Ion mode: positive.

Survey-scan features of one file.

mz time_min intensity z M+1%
110.003 0.71 5.8e2 - -
111.009 0.71 1.8e2 - -
149.951 0.72 1.8e2 - -
131.125 0.74 3.4e2 1 12
1052.451 0.78 3.2e2 - -
526.749 0.78 2.1e2 - -
290.840 0.79 3.4e3 - -
542.720 0.79 1.8e3 1 8
458.759 0.79 1.3e3 1 8
292.841 0.79 1.3e3 - -
716.603 0.79 7.6e2 - -
632.640 0.79 7.4e2 - -
380.758 0.79 6.2e2 - -
800.565 0.79 5.3e2 - -
718.602 0.79 5.3e2 - -
794.603 0.79 3.7e2 - -
296.801 0.79 3.4e2 - -
878.566 0.79 3.4e2 - -
968.488 0.79 3.3e2 - -
1136.413 0.79 3.1e2 - -
964.524 0.79 3.0e2 - -
880.566 0.79 2.9e2 - -
712.643 0.79 2.7e2 - -
546.721 0.79 2.6e2 - -
1046.483 0.79 2.1e2 - -
1132.436 0.79 1.9e2 - -
206.876 0.79 1.9e3 - -
122.920 0.79 1.1e3 - -
208.882 0.79 7.0e2 - -
796.603 0.79 3.0e2 - -
124.922 0.79 2.5e2 - -
294.841 0.79 1.7e2 - -
418.947 0.80 3.4e2 - -
784.585 0.80 1.7e2 - -
181.958 0.81 8.7e2 - -
112.894 0.81 3.9e2 - -
114.892 0.81 1.9e2 - -
208.968 0.82 1.0e3 - -
175.112 0.82 7.8e2 - -
213.071 0.82 6.1e2 - -
224.984 0.82 3.2e2 - -
210.970 0.82 1.7e2 - -
185.028 0.83 1.3e3 - -
176.121 0.83 2.9e2 - -
147.071 0.84 5.6e2 - -
240.862 0.84 2.5e2 - -
139.914 0.84 2.2e2 - -
104.098 0.85 6.6e2 - -
148.057 0.86 4.6e2 - -
455.107 0.89 5.7e2 - -
353.075 0.90 3.5e2 - -
263.010 0.91 3.7e2 - -
458.177 0.92 5.9e2 - -
117.071 0.92 2.0e2 - -
723.184 0.93 5.7e2 1 27
383.067 0.93 5.4e2 - -
490.166 0.93 4.9e2 - -
1065.298 0.93 2.6e2 - -
783.199 0.93 2.5e2 - -
343.116 0.93 2.4e2 - -
448.156 0.93 2.1e2 1 23
586.198 0.93 1.8e2 - -
344.075 0.94 1.1e3 - -
182.026 0.94 8.5e2 - -
244.086 0.94 7.0e2 1 17
461.986 0.94 5.8e2 - -
543.121 0.94 5.6e2 1 26
325.104 0.94 4.5e2 - -
664.107 0.94 3.6e2 1 26
804.104 0.94 3.4e2 - -
820.065 0.94 3.1e2 - -
424.032 0.94 2.9e2 - -
118.030 0.94 2.4e2 - -
127.037 0.94 2.3e2 - -
767.106 0.94 2.2e2 - -
482.095 0.94 2.0e2 - -
1146.215 0.94 1.9e2 1 64
177.038 0.94 1.9e2 - -
256.079 0.94 1.8e2 - -
805.090 0.94 1.8e2 1 60
141.016 0.94 1.7e2 - -
499.943 0.96 2.6e2 - -
104.104 0.97 2.4e2 - -
435.946 1.03 1.8e2 - -
318.034 1.13 3.9e2 - -
182.026 1.29 6.5e2 1 6
344.076 1.29 6.1e2 1 19
382.031 1.29 2.4e2 - -
477.951 1.29 1.7e2 - -
118.084 1.30 2.1e2 - -
333.997 1.36 2.1e2 1 21
150.056 1.44 2.1e2 1 12
308.075 1.47 2.0e3 - -
309.088 1.47 5.0e2 - -
179.045 1.47 2.9e2 1 11
310.084 1.47 2.8e2 - -
974.197 1.47 2.8e2 1 42
482.097 1.51 1.9e2 1 20
677.063 1.58 1.9e2 - -
280.079 1.61 1.0e3 1 14
639.108 1.61 6.5e2 1 30
360.034 1.61 3.6e2 1 14
719.063 1.61 2.0e2 1 23
118.027 1.62 1.2e3 1 10
1052.061 1.62 2.1e2 1 52
332.991 1.68 2.1e2 - -
332.127 1.84 4.1e2 - -
613.148 1.89 1.2e3 1 25
307.069 1.89 1.1e3 - -
307.575 1.89 3.8e2 1 16
308.079 1.89 3.3e2 - -
355.067 1.89 2.5e2 1 20
130.047 1.89 1.7e2 1 10
484.105 1.89 4.4e2 1 25
182.077 1.89 2.1e2 - -
538.119 1.89 1.8e2 1 23
132.098 1.98 3.1e2 1 10
121.062 2.01 2.2e2 1 10
147.042 2.05 4.5e2 - -
132.098 2.06 3.1e2 1 12
180.084 2.18 2.2e2 - -
538.118 2.31 3.6e2 1 25
226.065 2.41 4.5e2 - -
210.070 2.43 5.7e2 1 14
552.165 2.43 2.7e2 1 34
310.071 2.55 5.0e2 1 21
328.081 2.55 2.8e2 - -
461.955 2.55 2.1e2 - -
380.992 2.55 2.1e2 - -
118.030 2.55 2.0e2 - -
431.995 2.55 1.8e2 - -
166.032 2.55 1.7e2 - -
240.045 2.55 3.9e2 - -
167.088 2.57 1.8e2 - -
384.107 2.65 1.8e2 - -
220.112 2.71 2.4e2 - -
125.020 2.75 2.8e2 - -
238.089 2.83 1.8e2 - -
192.138 2.90 1.6e2 - -
205.093 3.24 3.4e2 - -
467.063 3.34 1.7e2 - -
415.159 3.35 5.9e2 - -
907.263 3.35 4.9e2 1 27
416.153 3.35 3.7e2 - -
253.109 3.35 3.6e2 - -
254.103 3.35 2.9e2 - -
548.029 3.35 2.4e2 - -
862.214 3.36 1.1e3 1 38
202.119 3.36 6.8e2 - -
817.159 3.36 3.8e2 1 39
381.133 3.36 3.2e2 - -
494.108 3.36 3.0e2 - -
184.112 3.36 2.1e2 - -
207.050 3.37 1.3e3 - -
369.102 3.37 9.8e2 1 22
130.061 3.37 4.5e2 1 13
208.060 3.37 2.3e2 - -
502.979 3.37 2.4e2 1 21
422.015 3.37 1.7e2 - -
207.058 3.42 4.1e2 - -
225.071 3.43 1.9e2 - -
249.082 3.50 1.9e2 - -
369.109 3.53 2.6e2 - -
279.127 3.57 4.2e2 - -
277.158 3.62 7.7e2 1 23
369.110 3.69 3.5e2 - -
741.213 3.74 2.6e3 1 30
595.155 3.74 7.1e2 1 33
433.104 3.74 5.1e2 - -
307.171 3.82 1.6e2 - -
635.144 3.83 4.1e2 1 30
404.147 3.83 3.2e2 1 20
607.131 3.83 3.1e2 2 55
827.157 3.83 3.0e2 1 38
225.068 3.84 1.4e3 - -
664.100 3.84 4.3e2 - -
208.068 3.84 4.2e2 - -
665.105 3.84 3.4e2 1 37
440.031 3.84 3.1e2 - -
441.039 3.84 2.8e2 1 21
790.267 3.84 2.6e2 1 52
387.119 3.84 2.4e2 - -
795.223 3.84 2.4e2 1 39
226.076 3.84 2.3e2 - -
224.066 3.84 1.7e2 - -
800.193 3.84 1.7e2 2 72
175.037 3.84 1.7e2 - -
386.115 3.85 2.6e2 - -
411.079 3.85 2.1e2 1 22
919.106 3.86 1.8e2 - -
399.111 3.88 1.1e3 1 22
237.062 3.88 8.3e2 1 16
160.071 3.88 5.3e2 1 12
532.990 3.88 2.2e2 - -
193.120 3.92 5.5e2 1 13
741.211 3.97 1.7e2 - -
404.146 3.97 5.6e2 1 22
225.071 3.97 4.4e2 1 13
440.031 3.97 2.2e2 - -
611.148 3.98 2.0e2 1 31
